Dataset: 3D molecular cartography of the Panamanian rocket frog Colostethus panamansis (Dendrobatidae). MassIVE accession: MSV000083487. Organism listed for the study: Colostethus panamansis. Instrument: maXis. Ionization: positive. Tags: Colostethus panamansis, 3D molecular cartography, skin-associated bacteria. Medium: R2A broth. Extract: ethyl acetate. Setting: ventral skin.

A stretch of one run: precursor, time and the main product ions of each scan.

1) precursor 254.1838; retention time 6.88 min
-----
* 98.0687 6
* 122.1087 3
* 125.0809 14
* 154.0849 3
* 167.1324 20
* 168.1340 2
* 194.1503 3
* 195.1300 100
* 196.1336 14
* 254.1842 12
-----

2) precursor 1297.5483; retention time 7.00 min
-----
* 97.0342 8
* 127.0564 7
* 146.0652 10
* 163.0755 17
* 164.0777 5
* 183.0918 6
* 197.0082 5
* 325.1398 100
* 325.2244 7
* 326.1387 14
* 327.1408 8
* 341.2469 6
* 348.0997 36
* 349.1198 6
* 442.1714 6
* 487.2210 16
* 488.2218 7
* 649.2664 14
* 649.3004 9
* 731.9128 5
* 892.6297 10
* 955.4201 6
-----

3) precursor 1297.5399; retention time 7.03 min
-----
* 145.0653 14
* 163.0726 28
* 181.0826 6
* 289.1148 12
* 299.1325 5
* 325.1404 100
* 326.1424 6
* 327.0739 6
* 348.1043 28
* 487.2123 33
* 505.2266 5
* 649.2742 11
* 650.2670 9
* 748.1084 5
* 1074.6720 5
* 1295.4421 5
-----

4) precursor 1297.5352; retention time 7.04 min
-----
* 136.0734 6
* 145.0628 18
* 163.0763 28
* 290.1125 6
* 325.1427 100
* 326.1440 16
* 348.1050 20
* 477.2653 6
* 487.2057 14
* 488.1714 5
* 488.2067 5
* 556.8785 6
* 613.2574 5
* 649.2687 11
* 701.1380 5
* 747.9047 8
* 839.1098 5
* 929.7838 5
* 1102.9840 5
-----

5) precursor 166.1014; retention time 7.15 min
-----
* 102.8566 7
* 103.0631 54
* 104.0626 10
* 120.0915 100
* 121.0899 12
* 139.1307 6
* 151.0104 5
* 151.0388 6
-----

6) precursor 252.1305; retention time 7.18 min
-----
* 97.0897 3
* 98.0678 6
* 99.0501 3
* 110.0747 3
* 122.1110 3
* 123.0386 2
* 125.0806 6
* 136.0737 66
* 137.0727 9
* 152.0745 2
* 157.0023 2
* 166.1551 3
* 167.1322 35
* 168.1198 3
* 169.0478 2
* 194.1464 4
* 195.1297 100
* 196.1364 8
* 212.1855 3
* 237.1321 2
-----

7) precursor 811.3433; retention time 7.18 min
-----
* 109.0378 7
* 127.0496 27
* 136.0744 12
* 137.0771 8
* 145.0637 100
* 163.0749 78
* 187.0735 7
* 253.0971 7
* 325.1428 68
* 336.9967 8
* 366.1772 8
* 404.8585 7
* 423.1236 6
* 435.6549 8
* 440.1875 6
* 484.0174 7
* 487.2068 6
* 499.0327 8
* 567.1825 9
* 574.3442 6
* 670.9691 6
* 681.2844 7
-----

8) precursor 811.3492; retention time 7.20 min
-----
* 97.0370 6
* 101.0321 7
* 127.0514 37
* 142.9496 6
* 145.0608 100
* 146.0689 8
* 163.0756 61
* 163.1549 8
* 164.0757 11
* 260.1092 7
* 289.1162 12
* 320.2262 6
* 325.1446 32
* 347.0450 6
* 371.0518 5
* 456.2074 6
* 486.5456 5
* 502.0339 6
* 512.1568 7
* 551.9861 6
* 573.3442 5
* 603.3195 5
-----

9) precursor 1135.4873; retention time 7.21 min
-----
* 97.0355 5
* 127.0501 11
* 136.0737 13
* 145.0604 32
* 163.0761 37
* 164.1053 5
* 254.1900 6
* 259.0526 4
* 272.1076 4
* 289.1206 16
* 290.1255 6
* 324.9157 5
* 325.1452 100
* 326.1497 19
* 348.0936 10
* 454.1886 6
* 480.7574 6
* 485.0336 4
* 487.2054 8
* 641.7034 4
* 649.2788 5
* 696.6761 4
-----

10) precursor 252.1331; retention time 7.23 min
-----
* 96.9554 4
* 114.0610 4
* 117.0666 6
* 119.0455 5
* 125.0817 15
* 126.0920 3
* 135.9914 3
* 136.0743 62
* 137.0772 8
* 146.0340 3
* 154.0654 4
* 157.1620 3
* 162.0942 2
* 167.1324 8
* 194.1472 12
* 195.1309 100
* 196.1354 7
* 203.9359 3
* 206.1725 3
* 220.1202 5
* 223.1758 3
* 237.1678 2
-----

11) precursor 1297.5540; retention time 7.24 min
-----
* 137.0730 6
* 145.0646 11
* 163.0722 25
* 163.1462 7
* 164.0734 5
* 271.0827 4
* 271.1053 5
* 289.1156 11
* 325.1417 100
* 326.1480 17
* 327.1494 5
* 348.1100 15
* 349.0945 6
* 367.1422 6
* 487.2059 27
* 488.2239 5
* 613.2546 5
* 649.2774 7
* 650.2835 6
* 894.1041 6
* 1071.1128 4
* 1149.2411 4
-----

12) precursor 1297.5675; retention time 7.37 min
-----
* 127.0553 10
* 136.0707 3
* 145.0688 3
* 163.0742 14
* 229.0138 3
* 289.1075 4
* 290.1375 4
* 325.1437 100
* 326.1429 11
* 348.1038 9
* 424.1741 4
* 487.1510 4
* 487.2067 14
* 487.2530 3
* 488.2133 3
* 649.2138 4
* 649.2856 6
* 811.3464 5
* 890.2693 3
* 898.1602 3
* 917.2224 4
-----

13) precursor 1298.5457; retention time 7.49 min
-----
* 136.0720 5
* 145.0660 8
* 145.1660 4
* 163.0718 18
* 271.1057 5
* 272.1161 4
* 274.1083 3
* 289.1200 7
* 325.1423 100
* 326.1388 11
* 327.1039 3
* 348.1113 8
* 352.1966 5
* 451.1744 7
* 487.2083 22
* 488.2111 5
* 649.2792 9
* 851.8129 4
* 902.8640 4
* 1006.6561 5
* 1034.8293 4
* 1148.6959 4
-----

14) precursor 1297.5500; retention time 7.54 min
-----
* 127.0498 5
* 145.0614 7
* 163.0746 21
* 289.1165 6
* 307.1235 4
* 325.1433 100
* 326.1465 17
* 327.1539 4
* 329.2232 4
* 340.1216 3
* 340.1667 4
* 348.0967 5
* 351.2139 3
* 416.2177 3
* 487.2075 17
* 488.2071 4
* 649.2869 7
* 650.2742 3
* 793.9654 3
* 813.3405 3
* 969.8315 3
* 1016.5477 3
-----

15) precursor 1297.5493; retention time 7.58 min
-----
* 136.0781 5
* 145.0618 11
* 163.0805 25
* 166.0844 3
* 236.0956 3
* 289.1010 4
* 289.1292 4
* 290.1247 4
* 325.1451 100
* 326.1392 8
* 348.1108 6
* 358.2305 5
* 486.3351 4
* 487.2199 21
* 488.2116 8
* 489.2081 6
* 784.5239 5
* 823.1722 4
* 857.5947 4
* 919.0383 5
* 1146.6028 3
-----

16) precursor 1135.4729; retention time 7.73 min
-----
* 127.0510 11
* 145.0612 15
* 163.0753 38
* 164.0783 9
* 235.1125 8
* 241.0974 6
* 289.1180 10
* 325.1454 100
* 326.1544 23
* 347.1000 5
* 351.1238 6
* 389.2116 6
* 416.2122 10
* 487.2184 31
* 491.2325 6
* 614.0156 6
* 642.2438 5
* 702.4362 6
* 728.9442 6
* 744.2696 5
* 746.9339 6
* 885.6118 6
-----

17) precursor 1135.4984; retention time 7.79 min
-----
* 97.0349 4
* 136.0729 4
* 145.0600 10
* 145.1277 4
* 163.0726 10
* 249.0344 5
* 289.1179 10
* 290.1170 5
* 325.1020 4
* 325.1399 100
* 326.1490 6
* 335.1603 4
* 346.0769 5
* 382.1322 4
* 487.2113 6
* 488.2220 4
* 571.2220 5
* 630.9604 4
* 781.9512 4
* 784.1954 5
* 924.3737 4
* 927.7170 4
-----

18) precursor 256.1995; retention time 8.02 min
-----
* 95.0715 4
* 98.0690 18
* 98.9928 3
* 99.0911 4
* 113.0769 4
* 124.1232 6
* 127.0959 5
* 128.0420 3
* 128.9048 4
* 141.1117 4
* 147.0934 3
* 151.1370 5
* 152.1210 15
* 155.0931 4
* 169.1476 75
* 170.1525 15
* 196.1663 3
* 197.1459 100
* 198.1507 13
* 232.8892 3
* 239.1665 8
* 256.2011 20
-----

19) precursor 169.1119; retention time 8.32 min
-----
* 94.9604 6
* 95.0686 7
* 96.0903 50
* 97.0448 7
* 97.0892 6
* 98.0700 28
* 99.0629 9
* 109.0863 7
* 113.1152 11
* 123.1023 8
* 124.0859 11
* 125.0814 11
* 125.1105 5
* 128.0490 7
* 139.0961 11
* 141.1123 24
* 150.0515 7
* 151.1085 5
* 154.0876 9
* 155.0894 13
* 167.0936 18
* 169.1121 100
-----

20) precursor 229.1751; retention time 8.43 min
-----
* 114.1003 20
* 115.0626 7
* 124.1226 11
* 125.0784 30
* 132.0968 8
* 134.0974 10
* 137.1193 46
* 137.1586 9
* 153.1148 17
* 163.0040 8
* 165.1108 8
* 166.9650 10
* 181.1143 100
* 182.1148 17
* 183.1286 32
* 183.1603 20
* 184.1268 8
* 190.0858 11
* 191.0975 7
* 194.9588 7
* 209.1099 21
* 229.1756 85
-----

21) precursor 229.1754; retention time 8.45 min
-----
* 116.0812 7
* 124.1184 7
* 125.0946 8
* 137.1219 7
* 138.1207 8
* 141.1122 10
* 150.0621 7
* 153.1594 8
* 154.0818 7
* 156.0996 10
* 157.0715 7
* 163.1038 8
* 165.1509 9
* 167.1687 13
* 181.1177 15
* 183.1603 7
* 185.1233 7
* 211.1012 6
* 211.1207 7
* 212.9684 8
* 225.1451 8
* 229.1735 100
-----

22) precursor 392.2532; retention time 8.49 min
-----
* 102.0618 5
* 110.0809 4
* 120.0910 18
* 127.0977 23
* 136.0872 6
* 155.0944 21
* 156.0956 5
* 166.1023 9
* 173.1073 4
* 181.1132 17
* 182.0973 9
* 183.1637 8
* 201.1427 6
* 209.1129 6
* 211.1645 5
* 213.1147 4
* 217.1540 4
* 226.1392 5
* 245.1353 17
* 263.1614 9
* 279.1585 100
* 280.1621 18
-----

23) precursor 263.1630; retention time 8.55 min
-----
* 103.0621 12
* 110.0735 3
* 112.0998 3
* 113.0809 3
* 116.0808 16
* 120.0911 100
* 121.0905 7
* 128.0789 3
* 130.0604 4
* 130.0887 4
* 132.0967 3
* 147.1279 4
* 158.0756 3
* 166.0975 7
* 168.0944 3
* 171.1281 3
* 184.1288 4
* 199.1360 6
* 212.0916 3
* 217.1565 6
* 231.1671 5
* 263.1621 43
-----

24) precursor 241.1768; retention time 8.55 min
-----
* 95.0668 16
* 109.0861 21
* 116.0792 7
* 122.0785 8
* 124.0915 7
* 133.0854 10
* 134.1091 35
* 141.0809 17
* 144.1119 12
* 151.1346 63
* 152.1429 8
* 155.0991 7
* 175.1317 7
* 190.0962 7
* 195.1088 8
* 195.1645 10
* 197.1458 100
* 198.1544 11
* 221.1506 21
* 225.1176 10
* 239.2059 8
* 241.1772 19
-----

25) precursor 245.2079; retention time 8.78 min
-----
* 109.0654 8
* 110.0892 9
* 120.0923 20
* 132.0232 8
* 141.0807 26
* 142.0812 8
* 144.0937 41
* 145.0980 11
* 151.1358 36
* 155.0972 13
* 157.1079 7
* 158.1095 12
* 181.1131 18
* 185.0697 9
* 188.1601 7
* 197.1468 100
* 198.1477 28
* 199.1458 9
* 202.1051 16
* 205.1181 14
* 227.1067 8
* 243.1506 11
-----

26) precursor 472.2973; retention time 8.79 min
-----
* 120.0906 19
* 125.0829 20
* 158.1095 19
* 159.1030 29
* 183.1677 66
* 184.1679 19
* 189.1034 57
* 197.1443 20
* 201.1423 20
* 211.1645 59
* 227.1619 44
* 243.1562 23
* 245.1143 43
* 245.2090 26
* 249.1454 54
* 256.1688 33
* 262.1411 36
* 263.1622 100
* 284.1651 19
* 359.2069 28
* 360.2226 69
* 472.2950 21
-----

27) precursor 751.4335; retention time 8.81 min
-----
* 136.0876 15
* 166.1000 25
* 169.1479 19
* 197.1460 24
* 209.1101 14
* 233.1498 33
* 261.1470 50
* 262.1500 10
* 263.1627 77
* 264.1642 12
* 326.1992 47
* 327.2040 9
* 342.2109 11
* 360.2256 23
* 374.2036 9
* 392.2169 17
* 461.2815 19
* 462.2808 8
* 489.2782 100
* 490.2828 25
* 588.3535 13
* 751.4335 86
-----

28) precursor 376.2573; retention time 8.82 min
-----
* 102.0606 5
* 103.0642 8
* 120.0915 42
* 121.0927 6
* 136.0877 17
* 166.1024 8
* 169.1474 13
* 181.1112 6
* 183.1289 8
* 183.1659 10
* 197.1460 14
* 201.1515 11
* 211.1605 8
* 217.1529 14
* 229.1748 76
* 230.1756 6
* 233.1451 9
* 245.1500 8
* 261.1448 7
* 263.1620 100
* 264.1624 15
* 288.1532 8
-----

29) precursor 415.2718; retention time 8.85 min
-----
* 120.0915 13
* 130.0738 10
* 132.0889 12
* 143.0915 13
* 159.1062 22
* 165.0346 14
* 170.0742 9
* 183.1239 15
* 183.1639 24
* 188.0838 30
* 189.1014 33
* 199.1956 10
* 201.1409 11
* 205.1154 36
* 206.1159 9
* 211.1625 17
* 227.1605 8
* 229.1763 9
* 302.1774 100
* 303.1801 22
* 311.1748 9
* 415.2681 9
-----

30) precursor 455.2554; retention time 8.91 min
-----
* 167.0966 8
* 169.1489 8
* 181.1131 2
* 183.1653 15
* 195.0945 7
* 209.1109 3
* 211.1638 10
* 213.1073 6
* 215.1583 100
* 216.1620 10
* 227.1618 3
* 241.1028 4
* 342.2696 5
-----

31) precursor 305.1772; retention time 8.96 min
-----
* 100.0848 3
* 112.0854 100
* 119.0453 3
* 120.0917 4
* 124.0994 3
* 129.0824 3
* 130.0613 5
* 134.1113 4
* 135.0425 7
* 136.0728 44
* 137.0754 7
* 144.0945 13
* 146.1100 7
* 152.0690 53
* 153.0523 9
* 162.1034 20
* 163.1087 8
* 208.1158 39
* 209.1171 6
* 259.1660 5
* 260.1759 3
* 305.1759 14
-----

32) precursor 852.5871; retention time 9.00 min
-----
* 116.0803 2
* 136.0735 5
* 143.1308 1
* 173.1112 2
* 183.1579 2
* 189.1335 1
* 197.1395 2
* 201.1397 1
* 211.1549 2
* 229.1787 3
* 245.1491 1
* 348.1015 9
* 349.1094 1
* 473.2524 1
* 490.2792 1
* 491.2805 1
* 542.1121 1
* 576.2787 1
* 594.3090 1
* 644.0749 1
* 850.5620 4
* 852.5872 100
-----

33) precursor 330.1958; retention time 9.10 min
-----
* 106.0599 24
* 113.0761 7
* 123.0510 5
* 129.0764 10
* 138.1067 6
* 141.0766 8
* 149.0762 8
* 152.1214 9
* 158.1311 5
* 183.1303 33
* 184.1259 6
* 185.1234 6
* 189.0795 5
* 197.1449 100
* 197.1825 8
* 198.1546 15
* 201.1381 7
* 203.1518 5
* 222.1143 5
* 225.1414 11
* 259.1618 6
* 312.1826 6
-----

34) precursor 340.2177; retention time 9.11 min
-----
* 110.0807 2
* 132.1151 7
* 136.0719 2
* 149.1307 2
* 152.0704 2
* 153.1489 2
* 162.0750 2
* 181.1124 100
* 182.1190 6
* 183.1632 3
* 197.1411 5
* 208.1332 2
* 209.1120 28
* 210.1125 4
* 211.1258 2
* 229.1752 11
* 322.1948 2
-----

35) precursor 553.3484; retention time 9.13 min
-----
* 132.1150 3
* 133.0715 4
* 136.0746 2
* 181.1134 10
* 197.1469 3
* 209.1127 9
* 210.1146 2
* 211.1634 3
* 213.1053 16
* 229.1750 3
* 230.1338 100
* 231.1379 13
* 340.2166 2
-----

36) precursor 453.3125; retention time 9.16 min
-----
* 129.0788 3
* 130.0821 2
* 132.1148 7
* 136.0747 3
* 169.1113 2
* 175.1320 2
* 183.1644 4
* 197.1471 12
* 211.1635 100
* 212.1651 12
* 243.1569 7
* 274.2165 2
* 373.2155 2
-----

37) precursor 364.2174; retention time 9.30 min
-----
* 110.0736 6
* 120.0902 28
* 121.0905 16
* 129.1133 7
* 135.0563 6
* 140.0816 7
* 147.0654 7
* 152.0685 38
* 170.1342 7
* 174.0652 6
* 185.0826 8
* 188.1133 7
* 205.1148 10
* 209.0463 6
* 218.0348 6
* 231.1354 6
* 233.1107 8
* 251.1159 29
* 253.1444 7
* 265.1442 40
* 303.1070 8
* 364.2195 100
-----

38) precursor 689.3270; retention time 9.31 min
-----
* 97.0332 4
* 136.0742 51
* 137.0735 6
* 165.0072 5
* 167.0148 4
* 173.1091 4
* 197.1418 4
* 212.0831 4
* 213.0377 5
* 214.1417 4
* 223.1295 4
* 243.1040 4
* 279.1143 6
* 279.1605 10
* 330.0877 8
* 348.1026 100
* 349.1063 9
* 360.2226 4
* 364.2241 6
* 369.2070 4
* 427.2204 4
* 554.3011 4
-----

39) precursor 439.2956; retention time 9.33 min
-----
* 101.0734 4
* 116.0821 7
* 120.0929 6
* 127.0958 4
* 157.1104 5
* 178.0885 5
* 181.1108 4
* 183.1293 24
* 183.1655 6
* 192.0924 4
* 197.1136 4
* 197.1448 5
* 211.1252 7
* 212.1455 4
* 215.1582 7
* 225.0992 5
* 229.1752 100
* 230.1777 15
* 245.1543 4
* 261.1450 4
* 321.0985 4
* 326.2325 4
-----

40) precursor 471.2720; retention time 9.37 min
-----
* 104.0652 6
* 116.0799 5
* 132.1132 3
* 148.0719 6
* 156.0909 4
* 167.0962 27
* 168.0971 4
* 183.1297 7
* 183.1657 6
* 187.1103 3
* 188.0833 4
* 192.0526 4
* 197.1485 5
* 209.1106 3
* 211.1311 10
* 213.1036 4
* 225.1785 4
* 229.0855 4
* 229.1751 100
* 230.1762 14
* 231.1823 4
* 301.0975 3
-----

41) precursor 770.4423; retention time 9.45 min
-----
* 144.1154 7
* 152.0739 7
* 189.1396 7
* 199.1247 14
* 211.1260 6
* 217.1520 27
* 227.1246 50
* 229.1796 7
* 244.1574 7
* 245.1375 19
* 246.1405 11
* 280.1581 19
* 281.1537 7
* 326.2022 7
* 344.2111 100
* 345.2112 20
* 399.2366 16
* 400.2409 8
* 415.2201 8
* 427.2321 10
* 588.3423 14
* 653.3477 11
-----

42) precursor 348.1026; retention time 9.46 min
-----
* 98.9916 12
* 109.0682 3
* 128.0814 4
* 134.0552 3
* 136.0736 100
* 137.0766 5
* 152.0680 14
* 155.0571 3
* 165.0137 9
* 166.1045 3
* 174.1368 3
* 219.1302 3
* 223.1959 3
* 243.1139 4
* 246.1355 4
* 247.1582 3
* 250.1401 4
* 251.0703 3
* 257.1012 3
* 302.1452 3
* 304.0944 3
* 335.1723 3
-----

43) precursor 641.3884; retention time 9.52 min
-----
* 120.0958 30
* 181.1209 10
* 183.1724 100
* 184.1761 15
* 189.1474 15
* 209.1201 9
* 211.1700 26
* 217.1588 17
* 229.1844 37
* 245.1591 20
* 266.1466 13
* 286.2133 69
* 287.2179 11
* 328.2065 11
* 330.2603 29
* 385.2374 10
* 425.2700 10
* 433.3009 13
* 453.2733 10
* 538.3704 23
* 539.3753 10
* 566.3666 10
-----

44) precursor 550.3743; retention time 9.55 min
-----
* 99.0571 10
* 120.1046 9
* 136.0844 9
* 159.1019 10
* 178.1031 8
* 183.1796 36
* 197.1645 9
* 201.1540 8
* 210.1581 8
* 211.1759 27
* 213.1395 9
* 225.1586 9
* 229.1929 100
* 239.1823 19
* 258.1450 10
* 279.1958 8
* 295.2000 12
* 318.1825 16
* 322.2318 56
* 323.2289 17
* 324.2427 11
* 326.2562 45
-----

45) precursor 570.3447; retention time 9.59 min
-----
* 120.0994 3
* 126.0718 5
* 136.0850 7
* 167.1458 2
* 183.1409 9
* 195.1408 5
* 211.1423 3
* 213.1562 2
* 225.1608 5
* 263.1824 100
* 264.1862 16
* 308.2122 5
* 314.2342 3
* 360.2519 100
* 361.2556 20
* 362.2606 3
-----

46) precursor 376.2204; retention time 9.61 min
-----
* 96.0581 7
* 104.0786 7
* 107.0659 8
* 120.1011 100
* 131.0647 6
* 132.1006 6
* 133.9264 6
* 135.1031 46
* 135.1471 6
* 155.1419 7
* 166.1169 6
* 183.1433 39
* 184.1481 5
* 198.1627 7
* 209.1554 30
* 210.1618 5
* 225.1392 6
* 252.2422 6
* 265.1639 10
* 267.2614 6
* 329.2415 6
* 351.7975 6
-----

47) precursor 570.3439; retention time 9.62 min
-----
* 98.0735 4
* 126.0792 3
* 136.0856 10
* 161.1008 2
* 166.1125 4
* 167.1482 4
* 183.1457 6
* 195.1464 6
* 197.1662 2
* 212.1413 3
* 225.1618 5
* 226.1518 2
* 227.0999 3
* 247.1543 4
* 263.1816 100
* 264.1885 14
* 265.1905 2
* 308.2143 9
* 314.2356 3
* 360.2514 89
* 361.2570 19
* 362.2464 2
-----

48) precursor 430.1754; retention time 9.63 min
-----
* 102.0749 4
* 112.0974 5
* 118.1050 5
* 120.1002 8
* 141.1301 4
* 166.0593 4
* 173.1444 4
* 197.1641 4
* 224.2361 4
* 240.1014 4
* 249.1988 6
* 251.0984 4
* 255.1811 4
* 283.2084 4
* 296.1281 100
* 297.1277 10
* 299.1520 4
* 335.1918 4
* 370.2316 4
* 387.2654 5
* 394.1725 4
* 412.1959 5
-----

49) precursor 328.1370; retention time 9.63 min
-----
* 99.0614 3
* 134.0535 3
* 153.1319 3
* 154.1060 3
* 155.0653 3
* 158.1126 2
* 177.1020 3
* 185.1129 3
* 197.1245 3
* 213.8698 3
* 220.1079 3
* 226.0582 3
* 243.1514 3
* 255.1366 6
* 281.1399 6
* 282.1473 100
* 282.1979 3
* 283.1603 15
* 284.1691 4
* 300.1594 23
* 301.1483 3
* 310.1249 3
-----

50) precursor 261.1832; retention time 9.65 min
-----
* 103.0711 18
* 105.0867 12
* 113.0527 4
* 114.0627 6
* 114.1088 11
* 120.0998 100
* 121.1027 15
* 132.0991 7
* 133.1059 3
* 143.1054 3
* 146.1198 3
* 159.1275 2
* 187.8155 2
* 188.1744 50
* 189.1784 7
* 216.1719 11
* 233.2013 4
-----

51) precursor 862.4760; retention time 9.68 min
-----
* 166.1144 7
* 169.1614 23
* 197.1614 9
* 209.1246 5
* 263.1817 100
* 264.1880 16
* 265.1858 4
* 298.2245 10
* 326.2255 69
* 327.2290 9
* 372.2167 38
* 373.2218 8
* 374.2326 5
* 392.2426 4
* 443.3022 22
* 444.3044 6
* 471.3043 23
* 472.3055 9
* 588.4075 16
* 589.3914 6
* 600.3679 20
* 601.3681 9
-----

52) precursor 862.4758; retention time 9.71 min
-----
* 102.0727 7
* 136.0824 8
* 166.1186 9
* 169.1608 15
* 170.1667 7
* 197.1598 12
* 263.1811 100
* 264.1859 17
* 286.1875 6
* 298.2280 12
* 326.2246 68
* 327.2318 10
* 372.2201 23
* 373.2118 7
* 374.2290 10
* 392.2583 6
* 443.3009 21
* 471.3055 25
* 472.3005 8
* 588.3884 10
* 589.4080 6
* 600.3600 16
-----

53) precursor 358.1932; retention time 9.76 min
-----
* 100.0326 4
* 116.0547 6
* 120.1013 9
* 124.0684 4
* 134.0657 30
* 134.1146 5
* 135.0285 6
* 150.0223 4
* 197.1611 100
* 198.1645 18
* 200.0844 5
* 201.1501 4
* 202.1182 5
* 213.1013 4
* 225.1601 6
* 257.1341 4
* 262.0950 5
* 269.2005 5
* 284.1600 6
* 323.1531 4
* 327.1514 5
* 330.1061 5
-----

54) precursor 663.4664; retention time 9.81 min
-----
* 183.1776 13
* 189.1195 3
* 197.1615 5
* 211.1813 4
* 229.1917 100
* 230.1951 7
* 239.1781 4
* 313.1714 2
* 322.2299 30
* 323.2306 3
* 327.1848 2
* 407.3362 10
* 435.3365 3
* 439.3628 5
* 622.1383 3
-----

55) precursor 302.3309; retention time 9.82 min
-----
* 102.1008 33
* 106.1046 100
* 125.1182 32
* 128.1153 30
* 137.1364 29
* 138.1021 36
* 149.1574 30
* 152.0485 24
* 175.0844 31
* 190.1502 25
* 193.0738 24
* 212.1468 38
* 232.0177 32
* 244.0233 40
* 245.1486 27
* 255.1599 30
* 258.3250 26
* 268.1720 32
* 277.1895 28
* 284.3397 99
* 285.3438 29
* 286.3384 30
-----

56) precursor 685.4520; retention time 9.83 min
-----
* 162.0787 38
* 197.1660 36
* 211.1373 33
* 227.1069 33
* 261.1229 42
* 263.1856 50
* 327.1858 76
* 330.1123 44
* 360.2468 100
* 361.2498 30
* 377.2359 31
* 380.2041 70
* 381.2232 37
* 389.2165 31
* 397.2853 41
* 427.3537 30
* 429.3189 55
* 572.4039 89
* 573.4116 51
* 683.4432 41
* 683.4886 69
* 683.6081 35
-----

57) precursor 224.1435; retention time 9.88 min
-----
* 95.1034 39
* 112.0658 40
* 118.0846 38
* 120.0256 46
* 120.1022 41
* 122.0307 49
* 122.1073 40
* 127.0996 47
* 132.0912 37
* 137.0971 37
* 147.1118 37
* 159.0208 52
* 167.1113 41
* 178.0463 99
* 178.1021 44
* 178.9900 45
* 191.0311 95
* 193.0216 39
* 194.0348 37
* 207.0643 100
* 209.0464 48
* 220.1529 50
-----

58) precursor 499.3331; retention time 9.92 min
-----
* 101.0886 51
* 120.1000 100
* 136.1010 74
* 170.1306 56
* 199.1609 43
* 202.0711 45
* 203.1049 59
* 209.1658 50
* 213.1165 45
* 213.1907 49
* 215.0426 58
* 238.1863 62
* 253.1803 43
* 254.1413 45
* 267.1460 75
* 269.1825 63
* 278.1962 50
* 280.1320 47
* 301.1671 50
* 386.2117 50
* 432.2598 54
* 440.4259 45
-----

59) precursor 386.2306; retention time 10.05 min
-----
* 116.0891 3
* 120.0994 3
* 130.0696 4
* 135.1360 5
* 147.1416 5
* 154.1849 42
* 155.0676 4
* 155.1889 6
* 158.1185 3
* 170.0813 4
* 172.1949 8
* 192.0498 3
* 196.2016 9
* 209.1260 6
* 214.2147 100
* 215.2200 11
* 222.0807 5
* 227.1729 3
* 232.2264 4
* 262.0466 3
* 308.2275 4
* 317.6766 3
-----

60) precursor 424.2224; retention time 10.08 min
-----
* 99.0027 8
* 120.1001 100
* 131.0723 7
* 142.0816 9
* 155.1089 7
* 166.1134 22
* 166.1522 8
* 169.1628 9
* 186.1235 19
* 194.1444 7
* 196.1084 7
* 197.1366 13
* 231.1519 50
* 232.1551 15
* 245.1751 11
* 250.1253 7
* 251.1339 9
* 263.1369 7
* 263.2027 7
* 269.1670 7
* 278.2265 9
* 353.3045 7
-----

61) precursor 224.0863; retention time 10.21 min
-----
* 97.0807 19
* 105.0817 18
* 113.0765 22
* 138.0894 24
* 143.9967 21
* 144.0861 19
* 152.1328 16
* 162.9665 32
* 164.1280 16
* 169.0579 20
* 178.0548 20
* 180.1417 17
* 181.1551 22
* 182.1560 16
* 191.0326 53
* 192.0323 32
* 195.1718 18
* 207.0673 87
* 208.0667 16
* 209.0470 100
* 211.0522 30
-----

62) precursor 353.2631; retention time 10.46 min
-----
* 125.0825 46
* 140.0857 49
* 149.0877 69
* 169.1288 38
* 173.1653 54
* 182.1023 37
* 196.1560 55
* 208.1288 39
* 212.1892 38
* 214.1495 45
* 239.1611 50
* 240.1727 42
* 253.1364 38
* 255.1590 57
* 257.1364 40
* 263.1743 50
* 277.2668 38
* 294.0505 43
* 297.3180 38
* 307.2479 37
* 338.3842 100
* 351.2792 57
-----

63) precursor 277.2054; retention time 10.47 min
-----
* 108.0621 5
* 109.1196 4
* 119.1082 6
* 131.0946 4
* 136.1411 4
* 138.9665 4
* 156.0720 3
* 159.0935 4
* 159.1449 3
* 163.0969 3
* 164.1411 4
* 179.1382 36
* 187.1221 3
* 204.1016 3
* 213.1576 4
* 219.1757 8
* 221.1835 3
* 233.2270 3
* 235.2083 100
* 236.2137 19
* 251.1362 3
* 275.3327 3
-----
